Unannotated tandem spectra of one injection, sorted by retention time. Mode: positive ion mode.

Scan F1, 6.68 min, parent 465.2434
173.1302(32)
227.0594(32)
234.1131(32)
254.9352(29)
268.9520(26)
273.2178(28)
284.0730(100)
331.2115(32)
339.0574(61)
429.0537(35)

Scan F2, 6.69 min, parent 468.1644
198.9654(21)
306.0562(29)
307.0658(16)
339.0513(100)
340.0599(12)
345.8481(10)
353.9509(11)
369.1920(11)
413.0104(11)
465.2482(11)

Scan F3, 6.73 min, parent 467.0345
167.9872(9)
270.8612(7)
300.0502(100)
301.0554(21)
311.0828(12)
340.2528(11)
340.7470(9)
353.1181(7)
353.1850(12)
369.2160(8)

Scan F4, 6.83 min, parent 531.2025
267.0932(8)
285.1008(29)
303.1182(8)
367.1777(7)
413.1477(25)
414.1505(13)
451.3307(25)
495.2262(88)
496.2271(25)
531.2017(100)

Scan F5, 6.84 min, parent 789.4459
184.0703(12)
185.0771(24)
458.2534(12)
479.2716(25)
495.2357(15)
604.5488(14)
646.5848(14)
712.3901(16)
752.4600(14)
789.4520(100)

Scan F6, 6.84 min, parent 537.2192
250.0836(5)
266.2613(5)
285.0981(7)
309.6646(5)
414.1490(5)
445.0676(4)
479.2629(100)
480.2700(27)
495.2322(15)
534.3065(6)

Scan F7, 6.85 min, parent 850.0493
209.1316(8)
311.9394(11)
356.2045(9)
479.2616(44)
480.2715(14)
532.1912(8)
545.7851(9)
683.3593(9)
808.0021(100)
809.0072(19)

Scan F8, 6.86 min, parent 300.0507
178.0751(13)
187.2294(10)
191.1808(11)
192.9244(9)
209.1425(10)
211.1578(16)
253.1948(11)
266.2132(10)
298.3467(100)
300.0523(10)

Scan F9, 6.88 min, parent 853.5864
283.0180(2)
308.1754(3)
441.1253(3)
443.0693(3)
485.3161(2)
686.6329(2)
808.0032(30)
809.0134(10)
834.4409(3)
853.5870(100)

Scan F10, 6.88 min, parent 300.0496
165.9752(5)
186.2199(14)
197.0943(5)
210.8569(7)
213.1255(7)
214.1355(7)
265.0564(5)
268.0168(6)
281.2014(7)
298.3472(100)

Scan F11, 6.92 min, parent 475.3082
177.0932(43)
179.1065(100)
183.1490(19)
198.9194(16)
208.1315(18)
215.1436(36)
218.0963(21)
224.1073(17)
338.9042(22)
365.0285(20)

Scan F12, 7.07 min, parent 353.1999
223.0601(8)
239.0824(8)
241.0760(24)
271.1142(8)
317.1853(10)
335.1921(72)
336.1855(27)
337.1924(13)
351.3419(11)
353.1981(100)

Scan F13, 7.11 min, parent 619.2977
173.0954(3)
255.0567(4)
273.0959(3)
290.9377(4)
331.1580(5)
335.1896(4)
353.1953(10)
405.1920(3)
489.2696(4)
619.2987(100)

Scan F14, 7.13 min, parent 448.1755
232.2899(11)
240.1375(10)
304.9872(9)
321.0496(11)
342.1861(9)
353.9983(9)
404.1851(100)
405.1917(13)
406.1756(9)
448.1808(41)

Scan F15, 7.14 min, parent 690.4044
173.0813(28)
211.1318(39)
255.1574(44)
273.1658(13)
401.2193(100)
405.2427(26)
445.2444(40)
483.2850(19)
673.3820(95)
674.3783(45)

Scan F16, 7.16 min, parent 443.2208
184.0591(22)
186.0756(38)
191.1057(11)
210.0598(12)
272.0531(23)
287.1996(22)
382.2091(21)
396.3051(15)
414.3192(100)
415.3243(30)

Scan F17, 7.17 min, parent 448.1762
175.1157(15)
212.1643(9)
232.0385(11)
284.0681(8)
287.1999(11)
404.1844(67)
409.3410(10)
427.3524(10)
445.3664(9)
448.1756(100)

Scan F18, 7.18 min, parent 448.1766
191.1120(11)
232.0367(8)
269.1929(6)
287.2019(10)
404.1866(49)
405.1854(11)
422.1874(7)
427.3504(8)
428.3558(6)
448.1755(100)

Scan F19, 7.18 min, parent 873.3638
404.1866(10)
448.1753(100)
449.1802(24)
450.1793(7)

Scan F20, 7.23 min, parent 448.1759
173.1344(14)
185.1322(9)
191.1428(5)
199.1124(5)
232.0343(6)
283.1656(9)
300.0529(7)
404.1850(50)
405.1945(14)
448.1770(100)

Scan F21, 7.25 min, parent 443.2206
228.0689(21)
239.1764(12)
254.1807(21)
272.0579(100)
285.1852(12)
298.2263(20)
378.2993(12)
382.2058(33)
383.2144(23)
396.3147(19)

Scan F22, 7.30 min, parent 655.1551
229.9686(8)
323.1702(7)
325.2166(13)
354.9466(100)
355.9442(22)
356.9429(8)
391.0840(8)
448.1884(11)
479.2621(10)
561.1299(9)

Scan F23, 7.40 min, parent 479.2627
189.0526(65)
205.0284(51)
301.1597(19)
317.1541(19)
318.1593(39)
350.1539(100)
366.1312(13)
367.1367(64)
368.1373(11)
479.2621(65)

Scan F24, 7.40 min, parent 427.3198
168.0866(89)
215.1822(79)
223.1409(82)
241.1909(100)
303.0048(89)
331.2114(88)
391.2940(81)
407.1988(80)
409.3237(79)
425.2805(92)

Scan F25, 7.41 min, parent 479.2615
183.0793(20)
189.0521(53)
190.0555(22)
205.0288(49)
317.1512(45)
318.1609(26)
350.1498(100)
351.1549(14)
367.1353(48)
479.2613(46)

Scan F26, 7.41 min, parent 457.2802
179.0513(18)
277.1611(88)
278.1650(13)
295.1718(100)
296.1741(18)
297.1758(4)

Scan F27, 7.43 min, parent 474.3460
193.0894(6)
265.2781(6)
277.1601(63)
278.1636(9)
279.1586(4)
295.1726(100)
296.1744(24)
317.1585(5)
339.7313(4)
350.1447(6)

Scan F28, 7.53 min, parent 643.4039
283.2664(6)
310.2819(4)
341.1774(52)
342.1821(12)
359.1896(100)
360.1924(22)
368.2895(4)
377.1997(75)
378.2075(17)
385.3090(4)

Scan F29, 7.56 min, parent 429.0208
167.9971(9)
183.1192(11)
225.1612(9)
235.0470(8)
241.1950(8)
262.0370(100)
264.0281(12)
377.1932(12)
408.6689(10)
410.3129(9)

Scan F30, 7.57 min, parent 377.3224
189.1280(12)
233.1345(10)
264.1017(11)
265.2062(12)
275.0357(11)
294.1464(35)
341.1752(100)
341.2263(14)
359.1905(27)
377.3177(16)

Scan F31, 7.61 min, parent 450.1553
206.2012(16)
260.0192(54)
269.1517(23)
316.0857(93)
317.1095(15)
318.0797(19)
356.1125(16)
394.0954(100)
395.0979(33)
450.1538(81)

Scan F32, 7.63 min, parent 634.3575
189.1668(16)
242.1476(26)
359.1775(16)
426.1935(18)
462.2198(21)
514.3042(23)
523.2244(16)
538.9458(16)
574.3356(56)
634.3610(100)

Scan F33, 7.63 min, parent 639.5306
190.8458(18)
221.1224(19)
309.2726(31)
337.0988(33)
341.1790(87)
349.2799(20)
359.1865(100)
377.1964(38)
385.3040(50)
394.0781(20)

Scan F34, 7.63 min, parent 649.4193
183.0981(17)
306.1447(22)
309.2800(38)
330.8196(17)
341.1745(23)
347.1969(100)
348.1950(26)
349.2661(17)
574.3663(17)
647.3289(26)

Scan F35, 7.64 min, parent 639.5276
309.2756(18)
337.1029(16)
341.1807(54)
349.2754(15)
359.1875(100)
368.2741(23)
377.1995(88)
385.3057(36)
637.3738(16)
639.5211(18)

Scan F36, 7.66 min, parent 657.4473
325.2133(100)
326.2179(15)
355.2184(7)
357.1478(6)
375.1635(17)
376.1714(3)

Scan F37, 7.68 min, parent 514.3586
313.2043(22)
331.2060(69)
375.1793(23)
377.2122(29)
389.2539(100)
445.2776(30)
447.2903(77)
505.3326(34)
511.3039(55)
512.3102(60)

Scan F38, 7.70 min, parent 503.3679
189.1078(74)
233.1754(82)
251.1226(74)
301.1606(90)
312.1549(82)
355.2155(72)
377.2639(68)
389.2288(82)
416.3179(100)
477.2236(70)

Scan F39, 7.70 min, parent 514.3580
314.1954(20)
331.2053(28)
371.2404(30)
387.2296(20)
389.2534(100)
390.2623(38)
447.2870(43)
505.3380(43)
511.2107(37)
512.3086(25)

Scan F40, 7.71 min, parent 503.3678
249.1126(91)
309.2387(99)
315.1221(100)
335.1729(79)
396.2237(74)
398.2498(78)
444.2377(95)
463.5651(84)
482.3172(88)
501.3186(71)

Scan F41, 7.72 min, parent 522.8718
252.1507(33)
281.1712(21)
313.1993(41)
331.2114(36)
389.2508(75)
429.2794(23)
447.2955(100)
448.2989(40)
481.3310(27)
505.3310(35)

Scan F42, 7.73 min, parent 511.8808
229.1174(32)
251.1856(38)
313.1982(64)
331.2048(28)
367.2753(54)
371.2186(28)
389.2576(100)
447.2857(91)
487.3145(33)
506.3362(52)

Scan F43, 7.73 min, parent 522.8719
281.1646(66)
325.0874(32)
331.2112(31)
351.2124(29)
389.2516(94)
443.2935(29)
447.2861(100)
451.5002(42)
476.2905(29)
493.8023(31)

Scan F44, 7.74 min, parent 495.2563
179.0514(10)
201.0928(48)
333.1498(11)
366.1472(100)
367.1553(17)
382.1205(17)
383.1361(15)
384.1576(12)
441.2194(15)
495.2636(18)

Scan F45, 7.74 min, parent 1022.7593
215.1662(48)
233.1736(100)
367.2754(40)
514.7330(43)
723.3538(47)
780.5522(55)
803.7426(44)
851.0648(41)
1019.0784(42)
1019.5807(42)

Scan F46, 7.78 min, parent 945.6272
359.1869(62)
373.1674(25)
377.2027(59)
575.5038(27)
643.4096(100)
644.4232(36)
645.4022(25)
661.4210(53)
662.4043(19)
662.4428(24)

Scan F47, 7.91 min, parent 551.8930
311.1991(38)
313.2029(57)
324.1778(38)
331.2119(81)
355.2204(48)
389.2484(83)
394.9516(40)
447.2901(100)
505.3305(37)
533.2817(37)

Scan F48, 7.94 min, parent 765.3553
707.3966(100)
708.3991(37)
709.4026(12)

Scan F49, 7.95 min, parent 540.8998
233.1721(16)
281.1897(16)
313.2043(36)
331.2108(32)
371.2411(22)
389.2508(85)
392.2577(17)
447.2953(100)
448.2962(17)
505.3308(59)

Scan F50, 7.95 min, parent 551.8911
186.1280(19)
281.1777(17)
283.2607(19)
313.2032(18)
331.2113(39)
389.2493(72)
447.2907(100)
448.2931(20)
505.3506(35)
506.3380(43)

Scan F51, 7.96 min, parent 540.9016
313.2003(23)
331.2107(64)
362.3031(18)
371.2420(24)
389.2497(100)
445.2816(19)
447.2974(90)
448.2977(31)
503.3171(55)
505.3313(54)

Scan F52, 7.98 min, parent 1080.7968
233.1789(100)
291.2161(55)
329.0808(35)
349.2685(37)
407.2964(47)
542.3856(47)
604.8082(48)
780.5377(34)
865.0427(40)
1080.7974(53)

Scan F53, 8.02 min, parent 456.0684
179.9946(49)
181.0011(27)
183.1120(27)
191.1036(30)
207.0049(60)
255.1016(33)
256.1028(26)
272.0512(33)
289.0826(100)
315.2296(70)

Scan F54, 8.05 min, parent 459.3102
185.1317(19)
189.1623(29)
191.1078(57)
199.1115(35)
219.2113(70)
220.2144(49)
227.1488(19)
245.1577(32)
315.2350(100)
459.3065(65)

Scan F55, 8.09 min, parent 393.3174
171.1150(42)
195.1150(39)
227.1481(54)
235.1434(100)
249.1696(63)
252.1777(32)
319.2025(29)
367.3348(34)
375.3061(98)
376.2873(29)

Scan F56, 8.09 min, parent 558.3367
239.1438(100)
240.1411(21)
278.1745(7)
337.2157(7)
343.2044(33)
344.2126(20)
350.1968(7)
353.1269(6)
427.2466(7)
539.4099(6)

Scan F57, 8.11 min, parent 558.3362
181.1639(11)
239.1427(100)
240.1456(36)
263.2365(25)
266.1672(8)
279.2331(14)
319.2607(7)
343.2041(55)
344.2159(15)
543.4778(16)

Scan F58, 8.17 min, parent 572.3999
233.1731(33)
313.1945(39)
329.1902(23)
331.2073(42)
369.3562(26)
370.3533(28)
389.2537(100)
447.2909(57)
505.3377(75)
563.3770(62)

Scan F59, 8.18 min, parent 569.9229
291.1510(24)
331.2008(21)
367.2653(18)
368.3515(100)
369.3598(22)
389.2512(48)
447.2899(65)
505.3345(41)
561.3582(24)
563.3796(35)

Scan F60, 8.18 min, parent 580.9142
289.2001(23)
331.2061(34)
371.2368(25)
389.2523(60)
447.2909(100)
448.2975(40)
505.3331(89)
506.3396(28)
546.3690(24)
563.3746(43)

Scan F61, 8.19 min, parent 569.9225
255.1597(21)
368.3502(61)
369.3539(27)
389.2465(46)
447.2881(100)
448.2927(24)
505.3332(58)
506.3367(32)
561.3669(23)
563.3762(56)

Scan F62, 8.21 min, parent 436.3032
259.2426(19)
271.2416(11)
284.9133(11)
310.1663(11)
311.1920(12)
324.1793(64)
354.1275(11)
398.2274(11)
405.1381(11)
436.3012(100)

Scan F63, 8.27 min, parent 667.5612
309.2803(20)
349.2811(61)
367.2913(77)
369.1848(32)
385.3080(100)
386.3019(26)
557.2202(30)
613.2614(20)
665.5079(27)
667.5522(54)

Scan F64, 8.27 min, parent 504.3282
181.1172(24)
193.1005(16)
197.0921(12)
212.0828(14)
283.1820(13)
300.0445(21)
392.2037(17)
393.2085(21)
451.1628(13)
504.3334(100)

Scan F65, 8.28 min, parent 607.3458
239.1515(2)
249.0856(2)
357.1613(2)
379.1727(10)
397.1723(2)
430.3694(2)
435.1979(3)
572.2791(2)
604.4445(2)
607.3454(100)

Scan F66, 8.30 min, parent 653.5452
260.1650(8)
357.2740(17)
393.0864(15)
525.1747(22)
526.1791(13)
581.2410(100)
582.2451(52)
637.3024(30)
638.3109(16)
653.5511(11)

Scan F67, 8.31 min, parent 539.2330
226.1329(1)
314.1800(1)
329.2620(1)
342.2545(1)
365.1920(1)
509.1968(1)
510.1830(3)
511.1875(1)
512.2299(1)
539.2330(100)

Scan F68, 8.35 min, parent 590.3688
227.0525(15)
249.1096(27)
262.1463(33)
280.1523(21)
281.1393(17)
474.2821(19)
530.3438(74)
531.3530(18)
588.3519(18)
590.3674(100)

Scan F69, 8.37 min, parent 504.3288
190.1215(10)
236.1307(27)
252.1222(10)
254.1386(24)
289.1971(9)
332.1835(18)
392.2064(25)
444.3063(77)
445.3109(18)
504.3255(100)

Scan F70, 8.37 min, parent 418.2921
197.0922(9)
260.0228(13)
287.0402(9)
304.1548(21)
306.1657(39)
316.0839(19)
334.1649(10)
364.0802(78)
365.0829(14)
418.2915(100)

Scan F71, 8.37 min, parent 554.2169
175.1128(12)
179.1001(10)
191.1418(100)
192.1447(16)
309.1872(9)
364.0823(44)
387.2273(11)
388.2358(23)
404.1143(21)
554.2180(39)

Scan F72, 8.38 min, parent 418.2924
206.1192(14)
247.0496(15)
304.1757(18)
306.1679(71)
324.1644(18)
326.2525(33)
364.0929(33)
380.2880(15)
393.2243(14)
418.2913(100)

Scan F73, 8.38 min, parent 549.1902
167.9942(57)
184.0404(73)
191.1514(23)
228.0668(100)
229.0723(23)
245.1934(21)
377.0423(42)
378.1675(23)
395.0529(51)
397.0527(30)

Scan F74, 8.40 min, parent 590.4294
273.1772(22)
280.1507(39)
418.2135(27)
474.2812(51)
492.3476(22)
530.3492(100)
531.3458(27)
532.3431(24)
588.3522(36)
588.4249(31)

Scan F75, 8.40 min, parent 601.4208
223.1469(27)
233.1753(25)
313.1997(33)
331.2061(26)
389.2515(87)
447.2882(100)
505.3375(85)
506.3387(30)
543.3811(44)
563.3770(39)

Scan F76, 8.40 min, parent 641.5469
239.2350(23)
349.2859(51)
367.2965(26)
368.2761(39)
369.2800(17)
371.3170(23)
385.3058(100)
386.3072(34)
403.3146(85)
641.5425(39)

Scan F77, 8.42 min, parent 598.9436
313.1962(24)
331.2068(22)
369.3144(22)
389.2487(100)
429.2804(20)
447.2907(86)
448.2967(32)
505.3356(37)
563.3799(34)
564.3878(26)

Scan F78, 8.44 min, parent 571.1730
331.2164(18)
331.3057(8)
377.0443(10)
399.0249(34)
400.0323(17)
401.0371(7)
404.1855(31)
406.1898(9)
569.5306(63)
571.1718(100)

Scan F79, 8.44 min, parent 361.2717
184.1716(89)
186.0223(82)
187.0367(70)
195.0981(68)
229.1958(82)
239.2754(69)
273.2579(100)
295.1847(80)
297.2095(82)
344.2484(66)

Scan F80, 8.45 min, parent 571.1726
281.1400(8)
295.1886(7)
331.2164(23)
377.0489(8)
379.0599(7)
399.0254(21)
404.1826(54)
405.1917(14)
569.5311(100)
571.1735(98)

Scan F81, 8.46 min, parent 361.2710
191.1886(83)
196.1716(29)
259.3217(100)
277.9899(79)
299.2630(68)
300.2292(73)
329.1770(51)
333.0567(89)
356.3134(76)

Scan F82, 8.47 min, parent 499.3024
167.9928(2)
199.9685(2)
231.0802(3)
247.2096(2)
335.2233(9)
336.2250(3)
344.2075(2)
405.8265(2)
497.4979(2)
499.3015(100)

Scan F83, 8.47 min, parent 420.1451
167.9929(24)
216.1155(16)
253.1593(100)
260.0155(64)
316.0836(63)
318.0824(28)
364.0828(94)
365.0857(58)
366.0812(17)
420.1475(53)

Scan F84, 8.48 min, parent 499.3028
228.1146(3)
237.1086(2)
247.2045(10)
248.2165(2)
284.2626(2)
309.3181(2)
327.1871(3)
335.2188(7)
390.1804(3)
499.3026(100)

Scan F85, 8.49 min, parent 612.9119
233.1787(10)
310.3125(8)
311.3119(10)
364.2136(8)
390.2470(12)
447.2911(9)
505.3274(13)
554.4105(8)
563.3710(9)
612.9070(100)

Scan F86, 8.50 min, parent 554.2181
223.0615(6)
225.0433(13)
239.1435(100)
240.1460(20)
266.9989(7)
299.0596(10)
355.0689(11)
356.0704(6)
498.1586(7)
554.2221(9)

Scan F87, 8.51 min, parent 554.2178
223.0621(16)
225.0444(15)
239.1415(100)
240.1480(27)
285.0097(15)
299.0638(20)
355.0699(35)
356.1145(7)
498.1524(8)
554.2158(11)

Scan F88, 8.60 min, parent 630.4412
233.1715(24)
389.2517(47)
447.2945(100)
505.3350(34)
545.3646(23)
561.3544(24)
563.3794(53)
564.3708(21)
603.4011(20)
621.4225(36)

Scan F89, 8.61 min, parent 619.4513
233.1699(18)
239.1769(15)
312.1592(19)
381.2738(16)
393.1939(15)
425.3138(25)
426.2980(16)
429.2550(17)
505.2873(15)
617.4158(100)

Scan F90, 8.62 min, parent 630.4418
233.1775(30)
389.2528(100)
429.2811(34)
447.2908(52)
448.2988(56)
503.3176(31)
505.3260(36)
561.3630(24)
563.3810(74)
621.4111(45)

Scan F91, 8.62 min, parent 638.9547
339.2974(14)
349.2800(37)
350.2877(16)
367.2945(37)
385.3074(100)
389.2507(18)
403.3139(26)
447.2910(36)
505.3398(17)
623.5390(26)

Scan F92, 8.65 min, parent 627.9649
233.1728(48)
351.3032(32)
367.2706(27)
389.2514(89)
425.3053(31)
447.2918(100)
505.3380(85)
506.3367(37)
563.3759(69)
621.4143(43)

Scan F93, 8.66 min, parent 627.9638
233.1748(27)
331.2087(37)
351.2970(45)
371.2381(36)
389.2485(82)
447.2950(100)
448.2898(22)
505.3333(66)
563.3734(49)
621.4193(52)

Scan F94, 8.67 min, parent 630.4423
313.1952(28)
331.2085(49)
389.2486(87)
447.2899(100)
448.2964(26)
505.3344(85)
563.3787(51)
564.3809(26)
619.4028(38)
621.4134(31)

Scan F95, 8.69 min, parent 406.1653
167.9863(13)
185.1346(9)
193.0537(8)
224.1561(8)
239.1800(100)
295.1462(9)
307.1448(8)
307.2135(13)
317.1685(9)
323.1678(10)

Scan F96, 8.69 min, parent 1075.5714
315.1804(7)
350.2669(13)
454.2487(6)
534.3473(7)
633.4520(6)
652.6331(6)
781.5458(6)
804.5475(7)
837.4614(7)
1075.5714(100)

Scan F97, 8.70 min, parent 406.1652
167.9969(10)
169.9851(8)
183.1164(15)
224.0693(10)
239.1800(100)
240.1816(6)
249.0794(11)
291.1204(7)
295.2195(6)
372.1739(6)

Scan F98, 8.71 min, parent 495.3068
271.0616(3)
282.2792(2)
328.2551(2)
355.2227(36)
356.2218(5)
435.3094(2)
441.7942(3)
463.2788(3)
464.2972(3)
495.3088(100)

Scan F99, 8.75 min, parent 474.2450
173.1304(7)
175.1169(6)
191.1434(51)
192.1473(30)
225.1314(10)
268.0787(7)
309.2186(11)
418.1823(100)
419.1865(24)
474.2457(70)

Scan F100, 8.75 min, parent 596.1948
191.1430(63)
291.1581(18)
311.1617(19)
383.2185(18)
423.2831(15)
446.0946(75)
447.0956(17)
537.3427(13)
540.1367(42)
596.1966(100)

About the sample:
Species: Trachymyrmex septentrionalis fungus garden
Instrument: maXis
Study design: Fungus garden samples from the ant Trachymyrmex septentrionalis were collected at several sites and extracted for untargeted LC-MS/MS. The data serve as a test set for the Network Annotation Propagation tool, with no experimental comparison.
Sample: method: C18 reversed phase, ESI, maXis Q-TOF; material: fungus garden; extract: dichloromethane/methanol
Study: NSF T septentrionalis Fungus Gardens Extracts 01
